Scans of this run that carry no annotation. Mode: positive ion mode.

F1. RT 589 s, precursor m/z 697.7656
- 697.766, 100
- 695.425, 1
- 649.071, 1
- 482.298, 1
- 475.276, 1
- 439.256, 1
- 175.122, 1
- 133.078, 1
- 117.086, 2
- 115.069, 2

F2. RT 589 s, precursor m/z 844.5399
- 844.541, 100
- 790.816, 1
- 790.487, 2
- 790.149, 3
- 737.466, 1
- 563.349, 2
- 505.309, 2
- 447.272, 1
- 389.234, 2
- 175.123, 1

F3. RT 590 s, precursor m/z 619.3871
- 619.386, 100
- 563.351, 2
- 505.310, 2
- 453.266, 2
- 447.270, 3
- 419.242, 1
- 389.231, 2
- 175.125, 2
- 117.085, 2
- 108.080, 2

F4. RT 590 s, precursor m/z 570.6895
- 570.689, 100
- 563.343, 2
- 505.309, 3
- 447.273, 4
- 389.233, 2
- 380.230, 2
- 351.204, 2
- 331.191, 2
- 313.186, 2
- 117.085, 2

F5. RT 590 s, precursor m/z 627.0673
- 505.309, 53
- 475.280, 54
- 463.263, 49
- 447.270, 55
- 446.261, 48
- 417.244, 47
- 405.222, 53
- 389.231, 100
- 388.223, 58
- 313.182, 45

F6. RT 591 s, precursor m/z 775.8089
- 775.810, 100
- 773.474, 1
- 727.445, 3
- 727.108, 3
- 726.773, 2
- 497.294, 2
- 461.263, 1
- 403.221, 2
- 133.080, 2
- 99.076, 2

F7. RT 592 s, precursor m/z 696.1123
- 693.422, 61
- 693.091, 100
- 692.759, 79
- 692.414, 53
- 563.349, 41
- 505.310, 68
- 454.259, 45
- 447.270, 50
- 396.222, 39
- 117.084, 41

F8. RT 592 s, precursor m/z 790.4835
- 790.483, 100
- 747.468, 2
- 746.786, 4
- 746.461, 3
- 746.118, 3
- 712.786, 3
- 712.106, 2
- 188.097, 2
- 166.083, 2
- 133.078, 4

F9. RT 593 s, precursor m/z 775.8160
- 775.818, 100
- 731.787, 2
- 697.421, 2
- 683.102, 2
- 629.375, 2
- 188.095, 2
- 177.105, 2
- 133.083, 2
- 117.086, 1
- 99.075, 2

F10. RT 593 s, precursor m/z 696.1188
- 693.430, 67
- 693.093, 59
- 692.761, 82
- 692.426, 100
- 679.432, 70
- 621.398, 58
- 563.355, 62
- 505.313, 61
- 447.274, 61
- 389.237, 52

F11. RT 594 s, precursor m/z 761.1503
- 761.150, 100
- 712.786, 2
- 712.451, 1
- 707.107, 1
- 556.329, 1
- 476.284, 1
- 453.279, 1
- 433.257, 1
- 375.225, 1
- 117.088, 2

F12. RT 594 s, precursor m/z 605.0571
- 605.057, 100
- 563.361, 2
- 505.319, 2
- 491.302, 2
- 447.277, 4
- 433.266, 2
- 389.240, 3
- 375.222, 2
- 331.197, 2
- 117.088, 2

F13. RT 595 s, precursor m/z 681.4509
- 679.435, 76
- 678.426, 91
- 678.096, 90
- 677.758, 100
- 621.398, 64
- 563.362, 60
- 505.318, 81
- 447.278, 72
- 389.240, 70
- 117.087, 83

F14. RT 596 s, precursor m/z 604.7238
- 604.724, 100
- 563.357, 1
- 505.319, 2
- 447.281, 2
- 433.264, 1
- 431.271, 2
- 389.237, 1
- 375.223, 1
- 331.200, 1
- 186.117, 1

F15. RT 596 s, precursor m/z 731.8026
- 731.802, 100
- 683.439, 3
- 683.105, 3
- 682.771, 2
- 565.349, 1
- 468.289, 1
- 463.275, 1
- 453.282, 1
- 446.276, 2
- 405.233, 2

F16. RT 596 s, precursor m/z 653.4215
- 653.421, 100
- 621.400, 2
- 507.300, 2
- 505.320, 2
- 504.316, 1
- 447.278, 2
- 389.241, 2
- 117.087, 3
- 115.072, 1
- 108.083, 2

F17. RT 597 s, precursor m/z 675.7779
- 653.751, 62
- 653.422, 74
- 490.296, 63
- 447.279, 92
- 438.268, 67
- 435.244, 66
- 432.258, 100
- 389.240, 69
- 377.202, 87
- 117.088, 61

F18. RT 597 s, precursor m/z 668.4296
- 668.429, 100
- 621.400, 1
- 563.361, 1
- 505.321, 1
- 497.307, 1
- 447.280, 2
- 439.266, 1
- 410.244, 1
- 391.218, 1
- 389.238, 1

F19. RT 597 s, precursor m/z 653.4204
- 653.420, 100
- 621.401, 1
- 563.358, 1
- 505.320, 2
- 447.281, 2
- 409.253, 1
- 389.238, 1
- 175.127, 2
- 117.087, 1
- 115.072, 1

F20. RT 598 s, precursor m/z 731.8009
- 731.801, 100
- 683.435, 1
- 683.106, 1
- 682.768, 1
- 593.368, 1
- 461.273, 1
- 419.246, 1
- 177.107, 1
- 133.084, 1
- 117.088, 1

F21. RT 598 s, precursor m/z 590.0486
- 590.047, 100
- 563.362, 3
- 505.321, 3
- 503.303, 1
- 447.278, 4
- 409.255, 2
- 389.237, 3
- 351.210, 1
- 255.145, 2
- 117.089, 2

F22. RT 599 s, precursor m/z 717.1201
- 717.121, 100
- 668.754, 2
- 668.423, 1
- 668.083, 1
- 504.311, 1
- 463.274, 1
- 361.203, 1
- 177.102, 1
- 133.079, 1
- 117.087, 1

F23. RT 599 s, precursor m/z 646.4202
- 505.313, 54
- 447.277, 67
- 446.270, 100
- 417.745, 52
- 417.249, 64
- 405.232, 69
- 389.237, 64
- 388.229, 59
- 380.229, 51
- 117.087, 62

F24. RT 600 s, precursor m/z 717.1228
- 717.124, 100
- 679.437, 1
- 668.420, 1
- 621.402, 1
- 541.328, 1
- 475.289, 1
- 453.267, 1
- 391.217, 1
- 175.125, 1
- 117.086, 1

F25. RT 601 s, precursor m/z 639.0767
- 639.076, 100
- 621.398, 1
- 563.356, 1
- 505.316, 2
- 482.299, 1
- 447.278, 2
- 419.246, 1
- 389.236, 1
- 361.208, 1
- 115.071, 1

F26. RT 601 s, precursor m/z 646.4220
- 504.308, 69
- 475.286, 100
- 447.277, 92
- 446.269, 60
- 431.261, 62
- 417.247, 83
- 409.253, 72
- 389.236, 73
- 388.225, 61
- 313.184, 64

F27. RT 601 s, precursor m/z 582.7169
- 563.357, 52
- 505.316, 54
- 467.291, 48
- 447.277, 75
- 409.253, 100
- 389.234, 65
- 380.230, 63
- 351.210, 54
- 313.186, 47
- 175.128, 47

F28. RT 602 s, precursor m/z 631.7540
- 482.302, 62
- 453.281, 97
- 447.281, 91
- 424.764, 57
- 424.263, 92
- 419.252, 90
- 395.241, 100
- 389.238, 79
- 366.220, 58
- 361.212, 68

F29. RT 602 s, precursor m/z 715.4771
- 712.451, 100
- 712.115, 66
- 711.781, 73
- 679.440, 63
- 563.363, 65
- 505.319, 60
- 454.271, 50
- 447.283, 76
- 380.233, 50
- 117.088, 51

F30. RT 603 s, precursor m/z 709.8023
- 687.779, 100
- 653.760, 75
- 653.410, 70
- 541.331, 69
- 512.312, 81
- 483.291, 77
- 454.273, 71
- 396.229, 63
- 380.235, 83
- 117.089, 73

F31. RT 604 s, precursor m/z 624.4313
- 624.429, 100
- 622.036, 12
- 621.432, 3
- 505.341, 3
- 447.297, 3
- 431.284, 2
- 389.257, 3
- 175.136, 2
- 117.093, 2
- 108.089, 3

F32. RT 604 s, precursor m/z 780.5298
- 780.530, 100
- 753.514, 2
- 732.491, 3
- 732.165, 4
- 731.832, 3
- 731.490, 4
- 446.287, 2
- 433.278, 2
- 417.264, 3
- 349.188, 2

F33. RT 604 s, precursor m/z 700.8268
- 698.499, 54
- 697.806, 100
- 697.470, 90
- 697.136, 64
- 621.425, 58
- 505.340, 54
- 447.297, 71
- 409.268, 49
- 403.252, 56
- 117.094, 61

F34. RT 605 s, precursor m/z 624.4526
- 624.453, 100
- 622.060, 4
- 621.449, 2
- 607.435, 2
- 563.405, 1
- 505.361, 1
- 447.315, 2
- 433.300, 2
- 117.096, 2
- 115.080, 1

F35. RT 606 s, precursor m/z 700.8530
- 697.828, 80
- 697.493, 100
- 697.162, 83
- 621.448, 45
- 505.361, 35
- 461.311, 36
- 447.313, 49
- 438.306, 48
- 432.287, 35
- 117.097, 36

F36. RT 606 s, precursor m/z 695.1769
- 672.821, 81
- 563.404, 71
- 490.335, 90
- 461.310, 100
- 447.314, 80
- 432.290, 86
- 403.267, 68
- 389.269, 76
- 319.187, 74
- 117.097, 72

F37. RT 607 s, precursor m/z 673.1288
- 673.128, 100
- 671.445, 1
- 505.340, 2
- 477.310, 1
- 447.300, 1
- 409.275, 1
- 331.211, 1
- 197.117, 1
- 117.093, 2
- 108.086, 1

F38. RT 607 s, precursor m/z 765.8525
- 765.853, 100
- 717.487, 4
- 717.153, 4
- 688.132, 2
- 687.801, 2
- 673.127, 2
- 534.336, 2
- 461.286, 2
- 117.094, 2
- 108.087, 2

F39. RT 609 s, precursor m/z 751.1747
- 751.175, 100
- 749.526, 1
- 703.149, 1
- 702.805, 1
- 702.477, 2
- 697.450, 1
- 621.415, 1
- 475.301, 1
- 417.268, 1
- 117.093, 1

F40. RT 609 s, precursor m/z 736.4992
- 736.499, 100
- 688.466, 1
- 688.134, 4
- 687.797, 3
- 687.465, 5
- 548.357, 1
- 482.318, 1
- 449.276, 1
- 419.264, 1
- 366.231, 2

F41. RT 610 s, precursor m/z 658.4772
- 658.476, 100
- 651.458, 2
- 505.358, 2
- 477.327, 2
- 447.311, 2
- 424.289, 2
- 389.269, 2
- 361.239, 1
- 117.096, 2
- 108.090, 1

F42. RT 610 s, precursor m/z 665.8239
- 505.355, 54
- 463.306, 44
- 447.310, 72
- 446.305, 100
- 438.306, 44
- 417.282, 50
- 409.284, 67
- 405.265, 46
- 389.269, 53
- 359.237, 49

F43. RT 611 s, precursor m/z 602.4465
- 467.331, 48
- 447.313, 87
- 438.307, 52
- 409.285, 89
- 389.268, 100
- 380.262, 46
- 371.254, 52
- 351.240, 44
- 313.210, 41
- 175.141, 41

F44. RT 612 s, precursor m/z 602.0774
- 505.328, 39
- 447.287, 100
- 438.781, 38
- 438.283, 53
- 409.762, 40
- 409.260, 62
- 389.245, 83
- 380.239, 40
- 331.205, 35
- 313.195, 34

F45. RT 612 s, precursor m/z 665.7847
- 664.166, 66
- 475.302, 74
- 446.279, 100
- 445.271, 64
- 409.260, 61
- 405.237, 92
- 389.246, 74
- 388.239, 68
- 347.196, 79
- 117.089, 65

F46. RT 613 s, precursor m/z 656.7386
- 621.369, 100
- 609.697, 59
- 563.335, 70
- 535.303, 52
- 505.295, 54
- 477.263, 62
- 453.257, 62
- 447.258, 64
- 424.236, 79
- 389.219, 69

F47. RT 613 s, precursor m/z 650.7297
- 482.273, 63
- 453.257, 51
- 447.256, 62
- 438.252, 58
- 424.237, 73
- 419.227, 59
- 409.232, 69
- 395.217, 100
- 389.218, 79
- 380.213, 52

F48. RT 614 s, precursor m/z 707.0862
- 707.087, 100
- 687.741, 1
- 659.059, 2
- 658.728, 3
- 658.387, 2
- 658.053, 3
- 651.373, 1
- 477.262, 1
- 453.252, 2
- 389.221, 1

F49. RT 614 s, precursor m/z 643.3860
- 643.383, 100
- 621.364, 1
- 505.294, 3
- 491.277, 1
- 447.259, 2
- 433.243, 2
- 389.221, 1
- 373.207, 1
- 331.179, 2
- 117.083, 2

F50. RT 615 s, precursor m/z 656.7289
- 653.370, 89
- 651.366, 89
- 621.357, 70
- 563.323, 97
- 505.283, 100
- 482.269, 79
- 447.250, 94
- 424.231, 97
- 419.220, 89
- 389.213, 70

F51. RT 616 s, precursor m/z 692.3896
- 692.389, 100
- 644.030, 3
- 643.693, 4
- 505.276, 2
- 460.252, 2
- 447.247, 2
- 417.712, 2
- 389.204, 2
- 233.147, 2
- 117.078, 3

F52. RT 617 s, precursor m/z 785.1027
- 785.103, 100
- 737.422, 3
- 737.075, 3
- 736.739, 3
- 736.072, 5
- 721.404, 2
- 707.059, 2
- 706.728, 4
- 692.393, 3
- 89.050, 2

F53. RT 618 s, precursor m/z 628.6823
- 628.683, 100
- 621.341, 2
- 563.307, 2
- 505.276, 1
- 447.236, 3
- 438.233, 1
- 409.719, 1
- 409.217, 1
- 389.201, 4
- 313.159, 1

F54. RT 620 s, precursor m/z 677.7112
- 677.710, 100
- 675.612, 2
- 675.359, 3
- 674.860, 2
- 629.012, 2
- 535.277, 2
- 453.236, 2
- 447.240, 2
- 395.204, 2
- 389.205, 2

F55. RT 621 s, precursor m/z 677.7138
- 677.713, 100
- 675.615, 1
- 675.358, 2
- 675.109, 1
- 629.350, 1
- 621.344, 2
- 496.271, 1
- 438.233, 1
- 331.175, 1
- 117.077, 1

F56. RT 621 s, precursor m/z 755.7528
- 755.753, 100
- 707.731, 2
- 707.395, 3
- 707.062, 4
- 706.727, 3
- 692.050, 2
- 519.266, 2
- 468.238, 2
- 453.748, 1
- 361.180, 2

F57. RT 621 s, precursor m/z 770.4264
- 770.426, 100
- 721.734, 4
- 692.719, 2
- 692.050, 3
- 677.717, 2
- 677.376, 2
- 483.246, 3
- 454.238, 2
- 447.237, 2
- 117.077, 2

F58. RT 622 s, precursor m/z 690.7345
- 679.382, 79
- 643.693, 73
- 621.345, 69
- 563.308, 100
- 505.274, 95
- 504.268, 58
- 467.253, 74
- 447.240, 86
- 389.205, 89
- 117.077, 63

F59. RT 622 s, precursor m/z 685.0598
- 505.271, 54
- 504.267, 77
- 447.237, 76
- 446.231, 75
- 417.212, 100
- 409.215, 65
- 389.204, 56
- 388.196, 60
- 380.201, 61
- 359.177, 63

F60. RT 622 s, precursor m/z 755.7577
- 755.759, 100
- 707.398, 1
- 707.064, 2
- 706.735, 2
- 692.389, 1
- 692.053, 1
- 570.302, 1
- 483.248, 1
- 410.211, 2
- 409.218, 1

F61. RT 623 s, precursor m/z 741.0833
- 741.084, 100
- 693.385, 2
- 693.061, 3
- 692.725, 5
- 692.391, 7
- 692.056, 4
- 677.386, 2
- 482.273, 2
- 446.235, 2
- 405.196, 2

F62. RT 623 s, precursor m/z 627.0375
- 621.351, 63
- 563.314, 67
- 505.278, 70
- 467.257, 56
- 447.244, 66
- 438.238, 33
- 409.222, 48
- 389.207, 100
- 380.201, 63
- 117.079, 39

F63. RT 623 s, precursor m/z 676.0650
- 629.024, 95
- 628.687, 77
- 505.279, 72
- 482.258, 75
- 453.241, 63
- 447.244, 100
- 419.212, 60
- 409.220, 67
- 395.207, 77
- 361.178, 60

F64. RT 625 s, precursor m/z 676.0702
- 629.025, 100
- 628.694, 99
- 621.355, 65
- 593.324, 70
- 505.283, 97
- 447.245, 68
- 438.244, 63
- 419.218, 71
- 409.223, 64
- 117.080, 62

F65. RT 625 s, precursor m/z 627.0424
- 621.354, 74
- 563.322, 47
- 505.282, 85
- 496.280, 52
- 467.260, 79
- 447.248, 100
- 438.242, 45
- 409.230, 55
- 389.211, 78
- 331.172, 57

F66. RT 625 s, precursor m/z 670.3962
- 511.284, 68
- 482.261, 100
- 453.248, 57
- 447.247, 79
- 424.226, 89
- 419.218, 70
- 395.208, 100
- 389.210, 64
- 380.205, 59
- 117.080, 60

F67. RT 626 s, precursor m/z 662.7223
- 662.722, 100
- 621.359, 1
- 607.349, 1
- 505.288, 2
- 447.251, 2
- 433.236, 1
- 431.236, 2
- 402.223, 1
- 313.173, 1
- 186.105, 1

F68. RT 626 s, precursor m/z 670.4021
- 482.270, 61
- 453.752, 68
- 453.250, 73
- 447.251, 100
- 419.223, 79
- 409.228, 84
- 395.216, 79
- 389.217, 89
- 175.116, 61
- 117.081, 79

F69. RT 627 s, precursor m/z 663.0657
- 663.066, 100
- 621.370, 1
- 607.355, 1
- 505.299, 1
- 489.283, 1
- 447.256, 1
- 402.224, 1
- 389.220, 1
- 380.212, 1
- 117.081, 1

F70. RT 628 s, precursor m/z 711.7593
- 711.759, 100
- 692.758, 2
- 692.415, 2
- 663.729, 3
- 663.394, 5
- 663.065, 7
- 662.728, 2
- 475.266, 2
- 463.253, 2
- 117.083, 2

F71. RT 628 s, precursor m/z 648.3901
- 648.391, 100
- 629.044, 5
- 628.706, 4
- 505.296, 3
- 447.258, 2
- 438.253, 3
- 409.237, 2
- 389.220, 3
- 186.109, 2
- 175.117, 2

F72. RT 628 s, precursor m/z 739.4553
- 736.433, 72
- 736.097, 80
- 735.761, 61
- 621.370, 64
- 505.294, 58
- 461.252, 59
- 447.259, 71
- 438.253, 100
- 389.220, 59
- 313.174, 56

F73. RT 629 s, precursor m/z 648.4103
- 648.410, 100
- 621.390, 2
- 563.350, 3
- 525.324, 2
- 505.311, 2
- 447.271, 4
- 438.267, 3
- 409.248, 2
- 389.232, 3
- 117.085, 2

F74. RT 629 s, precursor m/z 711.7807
- 711.781, 100
- 663.754, 2
- 663.415, 3
- 663.081, 3
- 662.751, 1
- 506.313, 1
- 475.280, 1
- 447.270, 1
- 446.262, 1
- 438.267, 1

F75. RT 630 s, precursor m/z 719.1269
- 663.418, 57
- 663.083, 72
- 662.745, 100
- 468.277, 52
- 467.280, 39
- 447.273, 48
- 439.754, 38
- 439.254, 40
- 410.235, 47
- 389.233, 45

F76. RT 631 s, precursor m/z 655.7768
- 518.333, 82
- 467.300, 73
- 460.290, 68
- 447.287, 100
- 433.271, 95
- 431.271, 67
- 402.249, 99
- 389.245, 77
- 380.239, 100
- 117.089, 67

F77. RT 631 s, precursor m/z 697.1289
- 697.128, 100
- 679.447, 2
- 649.094, 2
- 648.761, 4
- 648.430, 4
- 648.086, 3
- 482.305, 2
- 467.301, 2
- 424.263, 2
- 371.234, 2

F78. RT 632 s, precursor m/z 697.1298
- 697.131, 100
- 649.098, 3
- 648.765, 4
- 648.432, 3
- 648.099, 2
- 563.368, 2
- 505.323, 2
- 467.298, 2
- 453.286, 2
- 447.288, 2

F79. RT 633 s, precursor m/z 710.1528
- 707.128, 50
- 663.439, 50
- 663.109, 82
- 662.771, 100
- 621.410, 53
- 533.342, 55
- 447.285, 82
- 446.279, 56
- 438.281, 55
- 417.257, 52

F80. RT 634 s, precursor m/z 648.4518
- 648.452, 100
- 645.936, 2
- 645.684, 2
- 621.430, 1
- 563.384, 1
- 505.342, 1
- 496.336, 1
- 447.297, 2
- 438.293, 1
- 409.272, 1

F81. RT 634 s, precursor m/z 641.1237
- 505.341, 66
- 496.335, 63
- 467.814, 72
- 467.314, 86
- 447.297, 100
- 438.295, 100
- 409.272, 60
- 389.255, 99
- 380.251, 93
- 117.092, 68

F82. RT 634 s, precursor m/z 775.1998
- 775.200, 100
- 727.166, 2
- 726.842, 4
- 726.497, 4
- 726.166, 3
- 711.482, 2
- 648.120, 2
- 570.370, 2
- 491.323, 2
- 117.091, 2

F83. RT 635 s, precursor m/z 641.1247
- 505.342, 54
- 496.337, 56
- 467.317, 71
- 447.300, 100
- 438.796, 45
- 438.293, 71
- 409.272, 69
- 389.258, 88
- 380.250, 73
- 351.231, 43

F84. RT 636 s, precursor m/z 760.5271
- 760.526, 100
- 712.830, 1
- 712.493, 3
- 712.159, 5
- 711.827, 5
- 711.491, 4
- 697.145, 1
- 696.812, 2
- 391.235, 1
- 117.093, 2

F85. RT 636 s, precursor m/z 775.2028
- 775.201, 100
- 726.499, 1
- 541.354, 1
- 454.289, 2
- 447.302, 1
- 438.794, 1
- 438.294, 2
- 409.274, 1
- 380.246, 2
- 186.127, 2

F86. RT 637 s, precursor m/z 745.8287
- 745.830, 100
- 726.140, 2
- 709.473, 1
- 698.134, 2
- 697.798, 2
- 697.462, 7
- 697.133, 12
- 696.794, 6
- 679.442, 1
- 347.200, 1

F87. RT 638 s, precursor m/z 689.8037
- 648.433, 100
- 648.098, 71
- 482.307, 74
- 447.288, 71
- 424.266, 60
- 419.258, 65
- 409.260, 77
- 395.246, 70
- 380.240, 61
- 117.087, 78

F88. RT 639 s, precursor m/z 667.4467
- 667.449, 100
- 648.771, 4
- 648.440, 12
- 648.103, 10
- 563.376, 3
- 447.292, 4
- 438.282, 5
- 157.102, 3
- 117.088, 3
- 108.085, 3

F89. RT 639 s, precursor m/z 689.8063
- 667.781, 66
- 667.447, 74
- 648.430, 100
- 648.102, 67
- 482.309, 67
- 453.784, 55
- 453.288, 59
- 447.290, 61
- 424.270, 69
- 117.090, 86

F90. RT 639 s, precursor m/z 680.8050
- 678.680, 95
- 677.787, 100
- 460.297, 72
- 447.288, 70
- 433.274, 76
- 431.280, 74
- 409.261, 82
- 389.246, 73
- 375.231, 81
- 313.197, 71

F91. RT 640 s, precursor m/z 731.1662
- 731.166, 100
- 711.810, 4
- 711.489, 2
- 683.136, 3
- 682.798, 7
- 682.470, 4
- 682.133, 4
- 496.833, 3
- 475.310, 2
- 388.246, 2

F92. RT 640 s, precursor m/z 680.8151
- 563.376, 89
- 505.337, 80
- 460.299, 98
- 447.297, 77
- 438.287, 86
- 433.278, 79
- 409.269, 84
- 402.262, 87
- 389.254, 100
- 375.233, 89

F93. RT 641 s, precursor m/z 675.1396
- 489.319, 64
- 460.306, 78
- 447.295, 82
- 438.293, 69
- 433.278, 73
- 431.280, 100
- 409.269, 82
- 402.261, 79
- 389.251, 87
- 380.748, 65

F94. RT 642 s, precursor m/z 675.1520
- 467.320, 88
- 447.304, 64
- 431.288, 100
- 409.779, 62
- 409.277, 90
- 402.268, 97
- 389.259, 84
- 380.255, 61
- 375.245, 73
- 117.093, 70

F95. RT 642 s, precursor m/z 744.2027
- 741.181, 71
- 740.508, 58
- 697.496, 62
- 697.157, 100
- 696.823, 78
- 447.303, 55
- 439.289, 60
- 410.262, 76
- 381.247, 51
- 380.250, 56

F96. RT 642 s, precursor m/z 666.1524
- 663.130, 51
- 621.430, 71
- 563.388, 70
- 505.348, 87
- 467.322, 88
- 447.303, 100
- 409.276, 59
- 389.260, 60
- 380.253, 48
- 117.093, 49

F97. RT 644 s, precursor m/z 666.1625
- 621.440, 87
- 563.401, 76
- 505.353, 88
- 496.349, 75
- 467.328, 95
- 447.312, 100
- 438.305, 81
- 409.283, 82
- 389.267, 65
- 380.260, 78

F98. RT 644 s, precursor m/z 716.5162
- 716.516, 100
- 697.164, 3
- 696.833, 4
- 668.816, 3
- 668.484, 3
- 668.149, 10
- 667.814, 12
- 667.479, 5
- 402.279, 2
- 233.181, 2

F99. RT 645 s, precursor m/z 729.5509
- 683.173, 45
- 682.838, 43
- 682.500, 83
- 682.169, 100
- 679.501, 31
- 475.333, 35
- 447.319, 28
- 417.288, 35
- 389.274, 35
- 388.264, 30

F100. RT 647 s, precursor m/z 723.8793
- 682.501, 36
- 682.167, 51
- 668.500, 28
- 668.162, 46
- 667.831, 100
- 667.496, 54
- 504.358, 21
- 438.314, 22
- 409.291, 34
- 380.266, 23

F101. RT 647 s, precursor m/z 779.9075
- 779.910, 100
- 731.873, 10
- 731.541, 16
- 731.211, 18
- 730.871, 8
- 668.489, 4
- 668.166, 7
- 667.831, 7
- 667.497, 11
- 504.355, 4

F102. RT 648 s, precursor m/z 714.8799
- 709.516, 23
- 679.499, 19
- 668.501, 36
- 668.166, 81
- 667.831, 93
- 667.496, 100
- 453.319, 31
- 424.799, 20
- 419.288, 20
- 389.274, 21

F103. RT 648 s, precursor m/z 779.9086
- 779.910, 100
- 731.876, 4
- 731.545, 14
- 731.204, 14
- 730.875, 8
- 716.526, 3
- 716.191, 3
- 668.173, 6
- 667.824, 6
- 667.495, 5

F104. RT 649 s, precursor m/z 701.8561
- 701.855, 100
- 698.181, 3
- 682.837, 5
- 682.507, 7
- 682.167, 7
- 679.504, 3
- 505.362, 3
- 409.291, 3
- 380.266, 3
- 117.099, 4

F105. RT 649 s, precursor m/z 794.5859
- 794.586, 100
- 746.571, 3
- 745.878, 8
- 745.550, 3
- 716.520, 4
- 682.503, 2
- 667.835, 3
- 667.495, 4
- 417.290, 3
- 380.268, 4

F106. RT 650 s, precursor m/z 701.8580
- 701.858, 100
- 682.512, 2
- 682.183, 3
- 563.421, 2
- 496.365, 2
- 467.336, 2
- 389.275, 2
- 175.147, 2
- 157.131, 2
- 117.099, 3

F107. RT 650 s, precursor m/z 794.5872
- 794.588, 100
- 750.217, 4
- 730.890, 3
- 716.541, 4
- 716.198, 4
- 702.174, 4
- 667.835, 6
- 667.495, 3
- 549.394, 3
- 305.180, 3

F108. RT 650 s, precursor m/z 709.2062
- 707.517, 31
- 668.162, 42
- 667.829, 100
- 667.496, 74
- 482.343, 34
- 467.338, 39
- 447.324, 32
- 438.318, 31
- 424.305, 37
- 419.288, 30

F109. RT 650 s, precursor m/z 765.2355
- 765.237, 100
- 745.547, 3
- 717.860, 3
- 717.532, 4
- 717.199, 8
- 716.870, 17
- 716.532, 18
- 716.199, 5
- 667.837, 3
- 157.131, 4

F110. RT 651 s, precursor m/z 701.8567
- 701.857, 100
- 679.500, 1
- 621.455, 1
- 489.356, 1
- 467.338, 1
- 447.321, 2
- 431.304, 1
- 389.277, 1
- 375.261, 1
- 117.100, 1

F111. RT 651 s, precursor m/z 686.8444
- 686.843, 100
- 683.178, 3
- 668.493, 3
- 668.168, 7
- 667.832, 20
- 667.494, 8
- 447.324, 4
- 438.315, 3
- 409.292, 3
- 342.240, 3

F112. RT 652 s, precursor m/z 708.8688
- 686.850, 100
- 667.831, 69
- 667.499, 93
- 511.368, 70
- 467.338, 73
- 453.317, 79
- 424.299, 62
- 409.293, 65
- 380.270, 55
- 337.230, 63

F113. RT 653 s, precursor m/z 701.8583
- 701.859, 100
- 505.372, 1
- 489.354, 1
- 467.339, 1
- 460.331, 1
- 447.321, 1
- 431.809, 1
- 431.308, 2
- 389.279, 1
- 117.098, 1

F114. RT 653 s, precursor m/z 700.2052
- 697.257, 92
- 697.008, 100
- 679.502, 70
- 496.362, 72
- 460.831, 66
- 447.323, 70
- 433.306, 80
- 409.295, 99
- 402.286, 74
- 389.277, 72

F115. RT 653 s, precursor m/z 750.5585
- 750.561, 100
- 731.206, 3
- 730.869, 2
- 702.854, 5
- 702.528, 6
- 702.196, 16
- 701.859, 13
- 701.521, 8
- 621.447, 3
- 117.098, 2

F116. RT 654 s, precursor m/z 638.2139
- 638.214, 100
- 636.698, 8
- 634.371, 7
- 599.433, 7
- 445.302, 8
- 425.294, 7
- 388.266, 7
- 344.247, 7
- 305.174, 7
- 158.973, 8

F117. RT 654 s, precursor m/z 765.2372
- 765.237, 100
- 717.209, 2
- 716.867, 3
- 716.533, 3
- 716.203, 2
- 679.503, 2
- 497.851, 2
- 467.339, 2
- 410.285, 2
- 351.247, 2

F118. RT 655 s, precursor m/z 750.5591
- 750.560, 100
- 702.528, 3
- 702.190, 10
- 701.856, 8
- 701.522, 7
- 540.394, 2
- 505.367, 2
- 475.336, 3
- 467.339, 2
- 380.268, 2

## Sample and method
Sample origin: Mus musculus
MS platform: maXis
Method: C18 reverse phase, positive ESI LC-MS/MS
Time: day after treatment: d18
Treatment: drinking water only (control)
Treatment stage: Post-treatment
Material: feces
Keywords: Metabolomics
